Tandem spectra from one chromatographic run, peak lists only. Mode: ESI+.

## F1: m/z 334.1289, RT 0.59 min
productMz:110.0610 height:21
productMz:126.0538 height:20
productMz:137.0617 height:29
productMz:138.0546 height:999
productMz:139.0393 height:57
productMz:139.0553 height:70
productMz:149.0595 height:34
productMz:150.0546 height:22
productMz:163.0386 height:63
productMz:166.0522 height:28
productMz:166.0860 height:244
productMz:167.0869 height:25
productMz:181.0483 height:38
productMz:334.1281 height:204

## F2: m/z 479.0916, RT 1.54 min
productMz:139.0389 height:999
productMz:140.0437 height:101
productMz:151.0354 height:40
productMz:163.0393 height:55
productMz:225.0037 height:82
productMz:243.0187 height:109
productMz:251.0430 height:32
productMz:261.0266 height:122
productMz:271.0628 height:36
productMz:289.0741 height:34
productMz:307.0824 height:35
productMz:337.0221 height:64
productMz:345.0269 height:49
productMz:363.0377 height:165
productMz:364.0418 height:41
productMz:381.0511 height:95
productMz:382.0506 height:54
productMz:393.0441 height:52

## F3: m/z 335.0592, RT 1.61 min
productMz:119.0500 height:212
productMz:138.0535 height:52
productMz:139.0384 height:796
productMz:140.0408 height:73
productMz:147.0438 height:999
productMz:153.0564 height:47
productMz:163.0408 height:175
productMz:165.0539 height:340
productMz:166.0870 height:52
productMz:223.0584 height:52
productMz:235.9992 height:47

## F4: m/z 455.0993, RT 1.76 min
productMz:123.0439 height:78
productMz:139.0384 height:999
productMz:140.0429 height:152
productMz:147.0461 height:92
productMz:191.0018 height:41
productMz:195.0861 height:164
productMz:197.0135 height:82
productMz:209.0112 height:41
productMz:215.0209 height:51
productMz:221.0160 height:45
productMz:227.0256 height:142
productMz:245.0304 height:101
productMz:291.0851 height:48
productMz:329.0313 height:61
productMz:347.0440 height:265
productMz:365.0533 height:172
productMz:366.0564 height:39

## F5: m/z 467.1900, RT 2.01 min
productMz:123.0451 height:89
productMz:149.0217 height:35
productMz:153.0171 height:181
productMz:167.0358 height:46
productMz:207.0274 height:31
productMz:231.0669 height:89
productMz:232.0711 height:35
productMz:259.0597 height:217
productMz:286.1280 height:46
productMz:287.0510 height:79
productMz:288.0604 height:43
productMz:303.0540 height:41
productMz:304.0537 height:35
productMz:305.0649 height:52
productMz:449.1805 height:47
productMz:467.1888 height:999

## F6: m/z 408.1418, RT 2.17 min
productMz:144.0372 height:120
productMz:153.0420 height:102
productMz:166.0454 height:120
productMz:175.0500 height:102
productMz:194.0802 height:75
productMz:195.0576 height:51
productMz:195.0871 height:114
productMz:204.0617 height:199
productMz:210.0774 height:71
productMz:217.0695 height:960
productMz:223.0660 height:103
productMz:232.0720 height:852
productMz:235.0800 height:278
productMz:241.0763 height:999
productMz:269.0544 height:64
productMz:273.0500 height:71
productMz:287.0661 height:108
productMz:320.1069 height:327

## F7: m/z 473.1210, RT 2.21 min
productMz:84.9608 height:347
productMz:102.9708 height:90
productMz:120.9806 height:32
productMz:139.0411 height:32
productMz:147.0443 height:28
productMz:152.0698 height:30
productMz:195.0857 height:340
productMz:196.0915 height:37
productMz:232.0768 height:29
productMz:269.0542 height:32
productMz:279.0399 height:118
productMz:287.0704 height:65
productMz:297.0505 height:624
productMz:298.0526 height:85
productMz:301.0755 height:68
productMz:315.0613 height:999
productMz:316.0634 height:149

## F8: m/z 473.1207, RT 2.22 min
productMz:84.9597 height:266
productMz:102.9704 height:55
productMz:120.9805 height:41
productMz:138.0654 height:31
productMz:152.0710 height:42
productMz:195.0878 height:342
productMz:269.0562 height:42
productMz:279.0391 height:213
productMz:280.0335 height:28
productMz:283.0608 height:65
productMz:287.0659 height:58
productMz:297.0503 height:691
productMz:298.0532 height:95
productMz:301.0674 height:64
productMz:315.0611 height:999
productMz:316.0621 height:167

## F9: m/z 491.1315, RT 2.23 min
productMz:138.0657 height:111
productMz:145.0286 height:60
productMz:163.0389 height:342
productMz:195.0877 height:955
productMz:196.0892 height:147
productMz:237.0105 height:50
productMz:251.0221 height:245
productMz:267.0177 height:168
productMz:269.0326 height:999
productMz:273.0285 height:109
productMz:285.0283 height:58
productMz:287.0695 height:67
productMz:295.0158 height:75
productMz:313.0249 height:320
productMz:314.0311 height:53
productMz:315.0623 height:67
productMz:425.0988 height:55
productMz:443.1073 height:52

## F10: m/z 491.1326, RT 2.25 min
productMz:163.0385 height:261
productMz:164.0452 height:44
productMz:195.0873 height:999
productMz:196.0925 height:60
productMz:251.0242 height:289
productMz:267.0172 height:109
productMz:269.0336 height:889
productMz:270.0340 height:94
productMz:273.0269 height:52
productMz:285.0240 height:90
productMz:287.0086 height:39
productMz:287.0632 height:38
productMz:295.0173 height:64
productMz:297.0498 height:39
productMz:313.0231 height:297
productMz:315.0615 height:57
productMz:411.0557 height:43
productMz:443.1038 height:63

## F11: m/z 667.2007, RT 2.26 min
productMz:84.9608 height:59
productMz:102.9714 height:20
productMz:195.0874 height:66
productMz:279.0392 height:127
productMz:297.0508 height:626
productMz:298.0533 height:41
productMz:315.0612 height:999
productMz:316.0651 height:138
productMz:473.1254 height:40
productMz:491.1278 height:31
productMz:622.0287 height:101

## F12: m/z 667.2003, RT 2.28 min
productMz:84.9596 height:46
productMz:195.0882 height:68
productMz:279.0382 height:105
productMz:280.0437 height:27
productMz:297.0507 height:510
productMz:298.0527 height:60
productMz:315.0611 height:999
productMz:316.0628 height:120
productMz:473.1196 height:49
productMz:491.1330 height:23
productMz:622.0268 height:84
productMz:623.0330 height:23

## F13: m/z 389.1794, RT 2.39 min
productMz:138.0668 height:43
productMz:150.0945 height:45
productMz:195.0877 height:273
productMz:205.0472 height:58
productMz:389.1782 height:999

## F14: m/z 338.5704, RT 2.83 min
productMz:91.0557 height:28
productMz:119.0498 height:236
productMz:147.0438 height:999
productMz:148.0480 height:114

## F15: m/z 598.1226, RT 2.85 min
productMz:127.0385 height:249
productMz:139.0391 height:999
productMz:163.0393 height:550
productMz:195.0885 height:391
productMz:205.0509 height:248
productMz:247.0593 height:332
productMz:257.0453 height:477
productMz:271.0640 height:234
productMz:287.0579 height:354
productMz:289.0720 height:315
productMz:299.0548 height:192
productMz:311.0503 height:408
productMz:329.0650 height:246
productMz:357.0261 height:214
productMz:409.0925 height:372
productMz:431.0711 height:285
productMz:449.0913 height:736
productMz:483.0636 height:215

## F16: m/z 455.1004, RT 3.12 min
productMz:123.0447 height:91
productMz:139.0387 height:999
productMz:140.0415 height:69
productMz:147.0439 height:52
productMz:151.0402 height:50
productMz:152.0367 height:46
productMz:165.0545 height:53
productMz:179.0331 height:47
productMz:209.0130 height:65
productMz:216.0768 height:46
productMz:221.0491 height:46
productMz:227.0237 height:82
productMz:244.0658 height:53
productMz:245.0363 height:82
productMz:319.0752 height:47
productMz:329.0337 height:47
productMz:347.0450 height:124
productMz:365.0552 height:130

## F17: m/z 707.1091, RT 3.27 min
productMz:139.0397 height:999
productMz:140.0434 height:82
productMz:151.0395 height:82
productMz:153.0197 height:153
productMz:163.0396 height:114
productMz:205.0479 height:101
productMz:249.1080 height:145
productMz:289.0703 height:551
productMz:290.0693 height:112
productMz:345.0267 height:135
productMz:347.0048 height:67
productMz:363.0396 height:170
productMz:377.0178 height:95
productMz:497.0312 height:61
productMz:515.0488 height:163
productMz:533.0573 height:66
productMz:547.0389 height:55
productMz:685.0723 height:98

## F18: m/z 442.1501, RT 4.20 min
productMz:123.0441 height:173
productMz:139.0375 height:214
productMz:147.0434 height:24
productMz:151.0393 height:206
productMz:153.0195 height:108
productMz:153.0556 height:27
productMz:163.0403 height:24
productMz:165.0540 height:36
productMz:193.0512 height:21
productMz:233.0780 height:999
productMz:234.0814 height:95
productMz:246.0738 height:25
productMz:273.0743 height:22
productMz:274.1032 height:38
productMz:301.0688 height:30
productMz:319.0814 height:44
productMz:439.2316 height:37
productMz:442.1541 height:68

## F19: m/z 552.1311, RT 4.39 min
productMz:112.0759 height:69
productMz:123.0433 height:72
productMz:139.0382 height:95
productMz:147.0434 height:999
productMz:148.0462 height:68
productMz:151.0403 height:83
productMz:153.0168 height:95
productMz:195.0878 height:86
productMz:201.0076 height:64
productMz:219.0180 height:125
productMz:237.0260 height:95
productMz:303.0505 height:247
productMz:347.0656 height:103
productMz:365.0743 height:185
productMz:377.0143 height:73
productMz:383.0856 height:109
productMz:418.0931 height:62
productMz:491.1082 height:107

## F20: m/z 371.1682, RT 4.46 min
productMz:135.0451 height:40
productMz:139.0441 height:58
productMz:163.0372 height:63
productMz:205.0486 height:107
productMz:289.0889 height:56
productMz:371.1661 height:999

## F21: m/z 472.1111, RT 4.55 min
productMz:119.0492 height:56
productMz:121.1051 height:74
productMz:123.0439 height:77
productMz:131.0520 height:71
productMz:139.0388 height:999
productMz:140.0444 height:78
productMz:147.0421 height:346
productMz:151.0376 height:97
productMz:163.0386 height:213
productMz:177.0549 height:79
productMz:205.0850 height:80
productMz:289.0761 height:72
productMz:301.0663 height:64
productMz:311.1876 height:83
productMz:333.0776 height:128
productMz:335.0939 height:220

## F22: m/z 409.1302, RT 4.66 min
productMz:91.0537 height:34
productMz:131.0487 height:37
productMz:135.0432 height:86
productMz:139.0387 height:720
productMz:140.0401 height:59
productMz:145.0623 height:90
productMz:163.0385 height:355
productMz:164.0435 height:52
productMz:171.0438 height:129
productMz:171.0804 height:182
productMz:177.0545 height:33
productMz:181.0495 height:99
productMz:195.0728 height:66
productMz:205.0502 height:52
productMz:223.0583 height:38
productMz:241.0861 height:999
productMz:242.0889 height:166
productMz:253.0848 height:61

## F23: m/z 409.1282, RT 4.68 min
productMz:91.0555 height:81
productMz:115.0531 height:76
productMz:135.0444 height:117
productMz:139.0390 height:850
productMz:140.0405 height:65
productMz:145.0651 height:117
productMz:149.0210 height:44
productMz:163.0384 height:460
productMz:171.0414 height:143
productMz:171.0811 height:110
productMz:177.0508 height:54
productMz:181.0522 height:98
productMz:195.0665 height:66
productMz:195.0864 height:66
productMz:199.0789 height:54
productMz:223.0686 height:81
productMz:241.0865 height:999
productMz:242.0863 height:123

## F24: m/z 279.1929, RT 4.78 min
productMz:103.0540 height:48
productMz:131.0477 height:73
productMz:139.0378 height:135
productMz:179.0618 height:54
productMz:223.0270 height:98
productMz:241.0384 height:167
productMz:279.1924 height:999

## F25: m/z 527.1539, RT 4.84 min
productMz:139.0398 height:999
productMz:140.0432 height:104
productMz:141.0461 height:63
productMz:151.0403 height:112
productMz:153.0185 height:246
productMz:163.0365 height:156
productMz:195.0894 height:108
productMz:205.0497 height:284
productMz:205.0862 height:234
productMz:206.0524 height:70
productMz:207.1011 height:225
productMz:217.0848 height:69
productMz:219.1012 height:284
productMz:355.0853 height:48
productMz:355.1198 height:83
productMz:357.1317 height:70
productMz:373.1270 height:108
productMz:525.3071 height:70

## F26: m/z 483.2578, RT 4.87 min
productMz:137.0623 height:62
productMz:139.0387 height:118
productMz:151.0404 height:43
productMz:153.0208 height:105
productMz:163.0383 height:176
productMz:193.0517 height:46
productMz:243.0432 height:77
productMz:245.0633 height:328
productMz:246.0684 height:67
productMz:273.0770 height:57
productMz:319.0380 height:43
productMz:411.2079 height:51
productMz:431.0642 height:46
productMz:481.1134 height:56
productMz:481.2405 height:795
productMz:483.2569 height:999

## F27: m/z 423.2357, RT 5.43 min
productMz:203.0548 height:110
productMz:423.2359 height:999

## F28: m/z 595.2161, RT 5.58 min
productMz:139.0386 height:999
productMz:140.0435 height:142
productMz:151.0399 height:222
productMz:153.0184 height:359
productMz:163.0380 height:197
productMz:175.0398 height:72
productMz:181.0522 height:79
productMz:205.0476 height:89
productMz:273.1507 height:108
productMz:275.1631 height:77
productMz:289.0702 height:550
productMz:290.0709 height:100
productMz:291.0497 height:129
productMz:301.0691 height:274
productMz:319.0780 height:267
productMz:320.0865 height:72
productMz:423.1796 height:143
productMz:441.1919 height:73

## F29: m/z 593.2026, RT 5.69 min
productMz:139.0393 height:857
productMz:140.0405 height:50
productMz:151.0405 height:144
productMz:153.0184 height:318
productMz:163.0396 height:176
productMz:175.0389 height:285
productMz:205.0490 height:82
productMz:273.1467 height:80
productMz:283.0586 height:126
productMz:301.0708 height:999
productMz:302.0709 height:174
productMz:319.0822 height:215
productMz:591.2234 height:52

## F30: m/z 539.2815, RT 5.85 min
productMz:104.1061 height:152
productMz:184.0749 height:394
productMz:333.0822 height:73
productMz:335.0943 height:194
productMz:407.2450 height:54
productMz:518.3255 height:158
productMz:519.3190 height:67
productMz:539.2850 height:999

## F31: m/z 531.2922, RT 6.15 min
productMz:367.2485 height:545
productMz:368.2484 height:154
productMz:531.2959 height:999

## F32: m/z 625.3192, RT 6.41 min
productMz:393.9706 height:22
productMz:455.9878 height:21
productMz:475.9924 height:28
productMz:477.9892 height:46
productMz:540.0055 height:109
productMz:541.0089 height:23
productMz:558.0193 height:39
productMz:622.0291 height:999
productMz:623.0326 height:275

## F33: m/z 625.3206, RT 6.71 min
productMz:393.9718 height:24
productMz:475.9947 height:34
productMz:477.9909 height:42
productMz:540.0062 height:121
productMz:541.0090 height:21
productMz:558.0185 height:46
productMz:622.0291 height:999
productMz:623.0321 height:236

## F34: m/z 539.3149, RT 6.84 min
productMz:86.0963 height:40
productMz:104.1079 height:191
productMz:131.0523 height:30
productMz:146.9829 height:98
productMz:184.0735 height:35
productMz:337.2704 height:50
productMz:338.2775 height:27
productMz:483.2494 height:485
productMz:484.2542 height:81
productMz:502.3290 height:45
productMz:537.2159 height:23
productMz:537.3036 height:999
productMz:539.3111 height:65

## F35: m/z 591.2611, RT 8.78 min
productMz:80.9490 height:29
productMz:487.2482 height:49
productMz:488.2512 height:28
productMz:531.2399 height:112
productMz:532.2504 height:105
productMz:533.2581 height:104
productMz:588.5428 height:28
productMz:589.2496 height:128
productMz:591.2607 height:999

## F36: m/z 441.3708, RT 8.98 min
productMz:95.0876 height:43
productMz:187.1530 height:47
productMz:287.2356 height:49
productMz:423.3625 height:41
productMz:438.5057 height:248
productMz:439.5036 height:163
productMz:441.3716 height:999

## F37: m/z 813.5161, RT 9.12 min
productMz:184.0733 height:999
productMz:185.0753 height:52
productMz:519.2939 height:34
productMz:535.2863 height:44
productMz:536.2966 height:33
productMz:813.5125 height:642

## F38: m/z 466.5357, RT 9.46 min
productMz:242.2790 height:32
productMz:466.5359 height:999

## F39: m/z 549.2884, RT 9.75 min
productMz:435.2572 height:65
productMz:447.2184 height:27
productMz:521.2926 height:132
productMz:522.2946 height:39
productMz:549.2858 height:999

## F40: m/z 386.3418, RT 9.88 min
productMz:103.0514 height:55
productMz:115.0581 height:61
productMz:130.0655 height:688
productMz:131.0688 height:95
productMz:148.0750 height:651
productMz:386.3425 height:999

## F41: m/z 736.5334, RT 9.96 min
productMz:184.0717 height:36
productMz:736.5352 height:999

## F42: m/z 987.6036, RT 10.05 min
productMz:184.0748 height:22
productMz:261.2224 height:13
productMz:305.9800 height:14
productMz:335.2595 height:11
productMz:363.2898 height:14
productMz:364.2918 height:14
productMz:681.3504 height:35
productMz:682.3461 height:15
productMz:709.3747 height:25
productMz:987.6017 height:999

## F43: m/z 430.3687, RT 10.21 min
productMz:145.0504 height:155
productMz:147.0941 height:45
productMz:160.0771 height:126
productMz:174.0940 height:46
productMz:178.0854 height:301
productMz:427.3351 height:60
productMz:430.3698 height:999

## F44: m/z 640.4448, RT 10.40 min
productMz:639.4135 height:43
productMz:640.4428 height:999

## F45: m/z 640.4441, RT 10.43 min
productMz:195.0860 height:29
productMz:640.4443 height:999

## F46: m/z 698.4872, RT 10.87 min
productMz:208.9128 height:62
productMz:597.4858 height:68
productMz:598.4882 height:51
productMz:599.4998 height:62
productMz:698.4852 height:999

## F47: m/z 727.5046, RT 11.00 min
productMz:725.4837 height:45
productMz:727.5073 height:999

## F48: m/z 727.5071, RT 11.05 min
productMz:725.8299 height:27
productMz:727.5071 height:999

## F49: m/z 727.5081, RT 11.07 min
productMz:173.1520 height:47
productMz:184.0720 height:40
productMz:727.5064 height:999

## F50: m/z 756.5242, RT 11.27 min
productMz:173.1558 height:28
productMz:184.0718 height:167
productMz:756.5291 height:999

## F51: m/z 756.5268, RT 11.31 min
productMz:184.0703 height:180
productMz:756.5298 height:999

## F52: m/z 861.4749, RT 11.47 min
productMz:270.9866 height:19
productMz:583.2535 height:63
productMz:584.2567 height:13
productMz:605.2375 height:54
productMz:606.2379 height:23
productMz:639.4923 height:21
productMz:861.4757 height:999

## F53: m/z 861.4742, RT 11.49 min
productMz:190.9010 height:13
productMz:270.9838 height:13
productMz:583.2530 height:43
productMz:584.2574 height:16
productMz:605.2407 height:62
productMz:606.2421 height:21
productMz:639.5012 height:17
productMz:861.4774 height:999

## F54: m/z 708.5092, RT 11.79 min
productMz:439.2079 height:101
productMz:495.2649 height:472
productMz:496.2718 height:269
productMz:551.3292 height:765
productMz:552.3330 height:374
productMz:553.3345 height:47
productMz:607.3914 height:999
productMz:608.3898 height:433
productMz:609.3906 height:122
productMz:663.4550 height:985
productMz:664.4564 height:601
productMz:665.4579 height:100
productMz:705.4676 height:42

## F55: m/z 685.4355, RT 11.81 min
productMz:685.4356 height:999

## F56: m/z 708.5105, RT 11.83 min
productMz:439.2025 height:77
productMz:495.2661 height:756
productMz:496.2662 height:234
productMz:497.2715 height:32
productMz:551.3278 height:849
productMz:552.3290 height:271
productMz:553.3350 height:76
productMz:607.3900 height:999
productMz:608.3922 height:462
productMz:609.3922 height:63
productMz:663.4524 height:924
productMz:664.4563 height:454
productMz:665.4589 height:100

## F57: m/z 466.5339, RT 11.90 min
productMz:242.2821 height:36
productMz:466.5343 height:999

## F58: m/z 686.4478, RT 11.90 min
productMz:452.2919 height:46
productMz:670.7800 height:70
productMz:671.1188 height:53
productMz:671.4438 height:50
productMz:683.4448 height:66
productMz:686.4499 height:999

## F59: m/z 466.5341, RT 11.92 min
productMz:466.5338 height:999

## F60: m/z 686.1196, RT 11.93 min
productMz:475.2895 height:72
productMz:510.3191 height:51
productMz:671.1198 height:73
productMz:686.1152 height:999

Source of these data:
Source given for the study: food metagenome
Mass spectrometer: maXis
Extract: ethanol
Material: food and beverage
Method: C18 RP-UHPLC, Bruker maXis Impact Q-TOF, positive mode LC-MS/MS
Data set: Global Foodomics dataset 3500
MassIVE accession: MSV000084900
